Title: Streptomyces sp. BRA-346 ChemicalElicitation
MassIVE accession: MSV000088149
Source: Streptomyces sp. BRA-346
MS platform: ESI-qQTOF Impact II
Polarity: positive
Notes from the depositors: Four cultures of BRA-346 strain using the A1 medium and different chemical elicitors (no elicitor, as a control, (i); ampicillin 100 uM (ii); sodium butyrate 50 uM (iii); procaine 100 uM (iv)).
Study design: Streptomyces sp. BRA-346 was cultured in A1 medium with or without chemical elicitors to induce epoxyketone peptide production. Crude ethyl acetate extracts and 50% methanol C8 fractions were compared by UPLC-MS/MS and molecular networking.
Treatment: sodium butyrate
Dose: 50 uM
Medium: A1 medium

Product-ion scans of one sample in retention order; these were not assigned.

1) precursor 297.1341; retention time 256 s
125.0732(15),145.0767(100),150.0780(27),153.0682(8),155.0603(17)
156.0638(9),157.0789(10),183.0563(84),218.1404(26),297.1352(23)

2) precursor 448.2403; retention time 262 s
98.0966(33),169.9897(14),181.1344(15),211.1454(21),212.1166(20)
343.1707(100),343.6745(35),344.1876(14),446.3289(73)

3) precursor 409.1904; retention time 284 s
110.0713(69),122.0713(15),123.0793(100),124.0867(71),137.0822(7)
144.0477(7),221.1402(4),253.1114(5),282.1144(7),409.1903(91)

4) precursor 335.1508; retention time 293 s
136.0622(24),152.9663(9),154.0648(32),160.1003(10),181.0764(100)
182.0792(7),196.9561(9),204.1240(18),256.9615(8),335.1506(81)

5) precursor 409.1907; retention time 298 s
110.0713(56),122.0714(16),123.0789(100),124.0866(57),137.0827(5)
139.0982(4),144.0477(8),253.1119(3),282.1132(5),409.1895(82)

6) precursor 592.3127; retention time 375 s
161.0713(4),274.0972(11),292.1080(100),293.1109(19)

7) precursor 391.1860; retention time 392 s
130.0657(4),186.1152(18),213.1011(7),214.1103(7),241.0973(6)
242.1046(56),243.1079(6),257.1284(31),373.1780(8),391.1857(100)

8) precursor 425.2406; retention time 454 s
86.0967(4),155.1183(5),172.0892(5),226.1207(44),228.1181(9)
277.1316(11),389.2197(100),390.2240(16),391.2181(25),407.2299(4)

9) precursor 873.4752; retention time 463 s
168.0423(22),196.1331(21),401.2199(69),403.2175(20),419.2304(100)
420.2336(23),421.2282(29),437.2410(98),438.2438(22),439.2385(29)

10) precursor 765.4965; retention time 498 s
339.1983(3),355.2625(100),356.2657(23),373.2730(66),374.2765(15)
391.2840(3)

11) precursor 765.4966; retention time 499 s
337.2516(3),339.1985(6),355.2627(100),356.2661(24),373.2734(68)
374.2767(15),391.2834(4)

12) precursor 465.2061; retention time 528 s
83.0495(6),101.0594(3),175.0152(90),231.0766(3),275.0688(3)
331.1292(24),332.1342(3),387.1926(100),388.1959(18)

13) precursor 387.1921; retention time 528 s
83.0488(4),147.1167(3),175.0151(50),231.0782(4),275.0664(5)
331.1293(100),332.1339(13),387.1921(21)

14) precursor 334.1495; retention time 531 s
111.0438(7),116.0515(35),167.9967(5),172.1157(100),173.1110(6)
204.0865(6),206.1017(20),334.1477(42)

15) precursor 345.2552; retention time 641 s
57.0698(11),100.0760(15),156.1378(100),157.1421(5)

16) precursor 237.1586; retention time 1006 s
92.0482(19),100.1110(72),120.0439(100),164.0704(33),186.9342(6)
204.9483(4),213.9200(5)
